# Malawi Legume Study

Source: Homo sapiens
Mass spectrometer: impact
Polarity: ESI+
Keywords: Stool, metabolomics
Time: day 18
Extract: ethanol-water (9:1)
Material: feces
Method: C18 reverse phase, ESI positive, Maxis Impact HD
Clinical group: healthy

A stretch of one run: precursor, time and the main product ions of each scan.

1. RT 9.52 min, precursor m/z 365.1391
90.9750 21
121.0614 4
125.0171 4
158.9649 10
181.0858 5
181.1172 4
193.0803 4
193.9742 4
196.1249 4
209.0910 4
226.9504 45
235.0647 4
297.1317 3
363.1394 8
363.1807 11
363.2110 4
363.2930 6
365.1364 100

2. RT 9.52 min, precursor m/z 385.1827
80.9491 14
85.0317 9
95.0498 10
137.0490 9
147.0154 8
169.0320 16
179.1013 10
184.8888 14
191.0189 19
273.1346 8
319.0182 8
328.2719 8
339.3258 8
341.1959 19
383.1566 12
383.2033 18
383.2775 100
385.1852 24

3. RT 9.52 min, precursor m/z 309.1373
113.0451 42
137.0571 38
148.0143 56
152.0079 53
165.1014 42
167.0379 35
178.0812 53
184.9969 44
189.8519 47
226.1081 36
242.9248 38
263.9573 36
264.9676 38
307.1174 65
307.1521 55
307.1919 100
307.2203 38
307.2515 65

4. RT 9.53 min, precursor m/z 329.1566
90.9763 28
91.9828 5
94.0359 5
108.9861 5
125.0695 5
126.0328 6
158.9615 20
165.0508 6
167.0107 6
167.0801 8
181.0783 5
197.0798 11
207.1318 7
255.1151 7
269.1786 7
327.1378 6
327.2029 7
329.1591 100

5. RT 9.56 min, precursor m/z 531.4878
82.9452 12
90.9759 44
101.0711 11
158.9661 42
195.9746 19
213.9804 11
226.9523 80
253.9765 11
263.9583 12
317.0132 11
320.1154 10
362.9148 20
362.9430 11
401.1765 11
436.9495 15
475.2836 11
529.4899 10
531.4901 100

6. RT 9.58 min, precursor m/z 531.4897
82.9431 3
90.9769 7
123.0809 4
158.9669 4
192.9081 3
195.9808 2
216.9337 3
226.9547 28
227.9508 3
245.0628 3
312.0012 2
392.0134 3
423.1916 3
428.1994 3
436.9389 7
438.8815 3
529.3292 3
531.4880 100

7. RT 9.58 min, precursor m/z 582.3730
80.9453 10
99.0802 9
167.0836 8
195.9743 9
204.9755 9
206.1368 8
237.9780 8
240.9725 8
258.1634 8
263.9550 12
295.9000 13
331.9496 18
368.9566 8
371.2474 8
393.1759 8
494.8890 9
545.3574 11
582.3698 100

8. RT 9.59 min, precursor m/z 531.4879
90.9780 7
113.1307 2
144.0511 2
158.9642 7
170.0400 2
195.9733 5
226.9530 24
227.9619 3
243.9433 2
263.9598 3
368.9489 2
370.4193 2
415.1589 2
436.9379 6
454.9577 2
507.9392 2
529.3765 3
531.4853 100

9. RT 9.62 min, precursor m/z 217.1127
80.9475 85
82.9462 29
90.9751 100
149.0199 25
173.9847 39
175.0671 20
175.1044 26
189.1114 46

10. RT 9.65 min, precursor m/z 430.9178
90.9767 52
123.0396 9
147.0169 12
148.0136 11
158.9654 57
182.8904 18
188.0011 9
190.9657 10
216.9221 9
226.9539 100
229.9541 11
247.0217 9
258.0146 9
295.8948 16
297.0790 12
371.1810 10
428.3135 44
429.2855 66

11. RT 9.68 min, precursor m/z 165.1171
81.0428 10
84.0397 3
95.0455 4
95.0614 5
107.0604 10
123.0916 2
124.0397 6
124.0633 3
124.0888 100
125.0909 4
148.0886 18

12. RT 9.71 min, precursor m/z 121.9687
81.0701 45
121.9682 100

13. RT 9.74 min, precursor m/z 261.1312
90.9773 9
126.0309 17
158.9630 4
159.0898 4
187.9969 5
261.1297 100

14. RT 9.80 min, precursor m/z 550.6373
102.8712 6
107.9658 9
129.0525 6
148.9369 5
190.9082 9
194.0498 5
216.0062 5
229.0889 5
243.9246 5
248.1630 5
298.3466 10
305.1543 5
311.0056 5
339.0207 5
381.2051 6
487.0891 5
533.3226 5
550.6298 100

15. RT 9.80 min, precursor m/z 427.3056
80.9486 8
88.0405 8
90.9766 56
158.9680 28
175.0345 7
179.1055 12
182.0880 6
190.0242 7
191.0292 8
244.0293 7
249.1129 7
258.0045 6
295.1503 7
298.9713 7
381.8717 7
425.1623 7
425.3776 8
427.3090 100

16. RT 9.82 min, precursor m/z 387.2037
101.0634 5
134.0358 5
148.0182 4
152.9538 4
158.9625 7
162.0640 5
168.0380 14
169.0360 7
209.0958 6
216.9206 6
218.9248 5
253.9197 5
255.1222 15
271.1674 4
321.1353 5
385.1862 11
385.2551 23
387.2016 100

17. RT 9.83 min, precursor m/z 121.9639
79.0557 9
83.0592 6
121.9667 100

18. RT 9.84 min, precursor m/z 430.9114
83.0632 6
90.9754 13
145.0014 6
158.9625 19
182.8968 5
209.9190 6
218.9234 8
226.9536 100
227.9438 5
233.0331 5
295.1140 6
348.9953 5
359.1525 6
428.3092 19
428.3465 5
429.2018 9
429.2853 36
429.3162 21

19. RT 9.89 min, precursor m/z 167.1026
80.9478 3
85.0382 3
124.0559 2
124.0863 100
125.0886 12
148.0851 2
149.0753 3
150.0963 3
167.1030 17

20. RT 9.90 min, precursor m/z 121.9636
107.0643 6
121.9656 100

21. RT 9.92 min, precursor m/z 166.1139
81.0403 3
83.0606 5
84.0442 8
124.0866 100
125.0731 6
125.0928 13
138.0806 2
147.0979 3
148.0878 15
149.0884 4

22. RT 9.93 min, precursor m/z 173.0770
130.0592 22
142.0582 7
173.0782 100

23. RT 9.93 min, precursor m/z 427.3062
83.0851 7
90.9757 43
123.0284 6
158.9698 7
181.0830 6
189.0181 6
203.0484 7
226.8389 6
226.9498 16
233.0329 6
284.9798 6
291.1311 6
293.1306 11
297.9511 7
357.2478 7
425.2080 16
425.2916 9
427.3044 100

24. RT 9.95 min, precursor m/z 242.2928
81.0716 100
107.9657 69
146.0757 91
158.0213 63
160.0827 59
173.9941 72
175.9496 69
195.9692 84
198.0731 75
202.0980 69

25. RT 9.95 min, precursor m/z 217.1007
80.9469 100
87.9758 19
90.9768 17
104.0105 11
121.9759 11
131.0570 14
132.0868 29
134.0596 19
136.0892 14
158.9664 18
159.0906 12
174.1098 14
175.1002 11
190.0576 16

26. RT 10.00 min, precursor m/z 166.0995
83.0583 2
85.0491 3
97.0751 2
121.0753 3
123.0902 4
124.0873 100
125.0729 6
125.0911 13
148.0892 4
149.0855 3
151.0158 7
164.1190 2
166.0985 99

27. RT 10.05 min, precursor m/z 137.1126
95.0595 64
95.0733 77
109.0687 100
120.0649 56
121.8907 59
122.0843 49

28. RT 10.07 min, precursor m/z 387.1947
80.9461 7
90.9756 5
100.1127 6
126.0312 5
151.0199 5
168.0452 14
169.0343 20
183.0659 6
190.0243 11
216.9150 6
233.0279 8
284.1894 6
299.0001 7
318.1711 6
342.1942 9
385.2625 46
385.2972 22
387.1976 100

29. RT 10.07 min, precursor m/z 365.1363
90.9762 42
101.0517 8
137.0887 7
144.0146 6
158.9648 37
162.9987 8
193.0865 7
226.9515 40
231.0565 8
235.0920 6
252.8752 8
275.1614 6
281.0742 7
295.8712 6
320.8699 8
363.1761 11
363.2390 9
365.1358 100

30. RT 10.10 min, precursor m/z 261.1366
90.9763 100
91.9793 27
118.0216 25
121.0704 18
122.0626 26
126.0256 63
143.0846 20
146.0710 17
148.0100 18
158.9588 35
173.9956 20
192.0222 17
204.1433 28
234.1297 18

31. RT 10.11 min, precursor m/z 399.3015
90.9766 100
148.0074 34
156.1381 22
162.9996 31
173.0840 24
209.1139 27
211.0457 27
213.9796 23
225.1146 23
226.9444 26
233.0269 47
249.1053 23
283.2623 31
317.1360 25
357.1903 24
397.1888 43
397.2582 37
397.3158 27

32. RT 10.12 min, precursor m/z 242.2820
87.9785 5
107.9669 5
160.0869 9
165.0818 14
166.0605 7
188.0839 5
195.9666 13
196.9697 7
201.0794 8
208.9300 5
213.9796 7
242.2826 100

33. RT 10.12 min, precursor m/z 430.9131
90.9761 35
104.0078 7
158.9626 24
194.0809 7
197.0299 7
226.0415 5
226.9107 9
226.9511 100
232.1200 7
251.0849 5
253.1423 7
294.9334 12
296.3394 7
298.8911 6
299.1806 5
386.0930 7
428.3017 11
429.2847 36

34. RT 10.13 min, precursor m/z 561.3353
90.9768 9
158.9597 9
159.9690 7
195.9730 6
226.9534 31
237.1057 7
276.0354 6
331.9486 8
343.1646 8
386.9664 9
414.9509 9
415.2241 11
515.3182 15
516.3401 8
517.3373 6
559.3726 100
559.4553 15
559.5157 87

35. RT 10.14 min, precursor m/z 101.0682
83.0864 9
84.0860 4
101.0708 100

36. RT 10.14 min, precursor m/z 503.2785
132.9891 9
137.0622 5
161.0199 5
168.0725 5
173.9903 5
177.0464 6
233.0254 17
243.0861 5
270.9031 5
333.0661 5
368.9368 5
432.8392 6
435.8059 6
457.2773 7
501.2612 5
501.3408 18
501.3786 11
503.2857 100

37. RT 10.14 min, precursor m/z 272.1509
121.0761 8
134.9992 12
145.1115 11
148.0855 28
186.2145 9
187.1279 10
189.1135 9
190.1288 10
205.0461 8
205.0830 10
213.1100 9
221.2252 8
230.1375 56
231.1253 21
232.0696 8
233.0393 10
270.2818 26
272.1519 100

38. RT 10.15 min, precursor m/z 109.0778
98.5128 5
109.0758 100

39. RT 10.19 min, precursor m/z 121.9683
108.0698 6
121.9666 100

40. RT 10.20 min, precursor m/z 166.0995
82.0657 2
83.0572 2
84.0422 5
107.0633 3
124.0873 89
125.0659 4
125.0901 8
148.0877 7
150.1045 2
151.0124 4
166.0974 100

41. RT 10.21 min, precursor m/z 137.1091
96.0795 7
97.0768 5
137.1082 100

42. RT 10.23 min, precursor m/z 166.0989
96.0643 2
107.0570 2
109.0813 2
123.0891 2
124.0883 89
125.0800 10
135.0815 2
148.0713 2
149.1077 3
166.0995 100

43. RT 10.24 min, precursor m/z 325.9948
90.9769 100
123.0454 5
150.0172 5
158.9467 9
158.9666 25
159.9806 5
186.2311 5
190.0174 17
190.8852 5
190.9680 6
191.0175 9
194.1371 6
197.1167 5
231.1705 6
279.9141 5
281.9449 5
283.1509 5
295.1589 6

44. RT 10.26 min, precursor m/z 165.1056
82.0658 2
83.0592 6
84.0476 8
90.9763 3
107.0596 4
123.0914 2
124.0278 4
124.0878 100
124.1134 4
125.0820 7
135.0647 3
147.0921 2
148.0903 6
149.1190 3
162.0365 2
165.1050 21

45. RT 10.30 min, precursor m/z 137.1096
87.9375 7
97.0770 7
108.0524 5
119.0400 6
135.0629 6
137.1089 100

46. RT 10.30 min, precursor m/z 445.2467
87.9769 5
149.0067 4
158.9655 4
171.0448 5
173.9913 4
195.9702 9
226.9513 5
233.0212 4
263.9619 13
307.0196 4
331.9366 17
383.2703 6
389.1753 4
399.2332 11
443.2505 8
443.3326 40
443.3855 7
445.2423 100

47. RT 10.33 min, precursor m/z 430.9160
90.9771 35
123.0184 6
158.9644 32
171.9986 7
211.0966 8
215.0064 7
222.9729 6
226.8982 8
226.9521 100
231.0626 6
277.9410 7
362.9105 6
364.9780 7
415.1923 8
428.3103 20
428.3389 13
429.1528 7
429.2826 37

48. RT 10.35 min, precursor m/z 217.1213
80.9473 100
87.9796 15
90.9743 42
134.0715 16
148.0085 15
148.0891 21
148.9346 17
157.0954 15
170.0967 12
173.9827 15
176.0835 17
182.0940 12

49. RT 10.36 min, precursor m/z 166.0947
80.9497 3
83.0585 2
84.0533 3
123.0851 2
124.0868 89
125.0807 8
148.0891 6
149.0870 8
166.0985 100

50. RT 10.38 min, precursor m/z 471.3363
78.9765 59
85.1012 52
107.9675 61
157.9771 57
162.0137 67
173.9827 59
233.0213 100
248.9625 65
255.0614 54
261.1507 52
277.1165 76
333.0956 57
335.2201 57
337.1059 63
402.9719 54
404.9701 59
469.2706 54
469.3802 83

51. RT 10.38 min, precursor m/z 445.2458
152.9621 6
174.9402 6
179.0536 6
182.0904 6
195.9711 7
226.9536 24
234.0257 7
296.9810 6
310.1327 7
315.2091 12
329.1753 7
341.9979 6
399.2274 18
399.9343 12
443.2314 7
443.3051 23
443.3341 39
445.2403 100

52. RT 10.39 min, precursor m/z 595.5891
158.9644 20
195.9713 25
213.9825 15
226.9514 31
235.9592 21
263.9607 20
282.2790 16
294.9446 10
310.3098 12
331.9492 39
362.9589 12
368.9574 40
386.9603 20
399.9299 17
408.9520 10
436.9372 20
504.9266 100
505.9286 14

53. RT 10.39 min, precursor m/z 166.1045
81.0715 4
83.0581 3
84.0433 4
84.0661 4
95.0490 3
107.0600 4
108.0769 2
110.9312 3
123.0967 6
124.0626 5
124.0874 100
125.0793 5
125.1076 4
131.0646 2
148.0851 5
150.0991 3
157.1743 4
164.1197 2

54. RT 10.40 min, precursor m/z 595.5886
170.0323 12
191.0146 8
195.9690 21
219.1445 7
226.9547 35
235.9642 17
263.9586 14
287.1628 7
294.9358 11
331.9454 16
368.9473 21
386.9662 18
408.9362 8
416.9250 7
436.9400 16
454.9458 7
504.9269 100
505.9283 22

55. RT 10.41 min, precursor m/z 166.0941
81.0427 2
84.0408 2
85.0399 2
124.0868 75
124.1153 2
125.0822 8
126.0667 2
126.0882 2
148.0851 6
149.0862 2
166.0977 100

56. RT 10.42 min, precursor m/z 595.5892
158.9624 15
195.9736 46
213.9834 19
226.9524 28
235.9678 24
236.9697 11
263.9589 19
331.9491 31
362.9265 12
368.9540 29
386.9581 34
436.9349 21
504.8421 11
504.9312 100
505.9286 21
592.3422 11
592.6614 15
595.5863 15

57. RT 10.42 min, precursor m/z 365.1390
90.9737 36
158.9658 66
184.9812 6
191.0709 6
199.0038 6
226.9533 94
228.9516 5
237.1177 5
246.8165 9
295.0791 6
296.8812 5
319.0463 8
338.1737 10
363.1534 9
363.1898 15
363.2297 6
363.2526 6
365.1396 100

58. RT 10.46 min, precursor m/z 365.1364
90.9754 93
97.0654 7
148.0104 10
158.9632 64
163.0050 17
219.0178 8
226.9519 100
228.0858 7
230.9816 6
240.9573 9
259.0675 7
298.9640 10
305.1348 6
305.1766 6
320.2061 7
363.1850 11
363.2138 11
365.1399 96

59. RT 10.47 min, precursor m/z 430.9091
85.0987 5
87.9816 5
90.9764 38
123.0816 5
158.9640 13
174.9547 5
177.1179 5
195.0980 5
215.0598 5
223.9634 7
226.9503 100
227.9576 11
231.0241 5
341.2093 6
428.2991 20
429.2462 6
429.2871 27
429.3136 23

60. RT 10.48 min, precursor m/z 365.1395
90.9757 57
147.0159 5
158.9634 68
159.9711 5
162.9950 21
164.0159 6
184.8932 5
195.0607 4
202.1337 5
226.9534 42
236.9918 5
287.1058 5
319.3416 5
320.0129 5
345.1806 6
363.1698 10
363.2499 5
365.1375 100

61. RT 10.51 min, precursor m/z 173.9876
107.9674 78
115.0569 30
130.0536 32
131.0555 42
147.0966 31
173.9900 100

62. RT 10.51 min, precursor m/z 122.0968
95.0581 11
122.0970 100
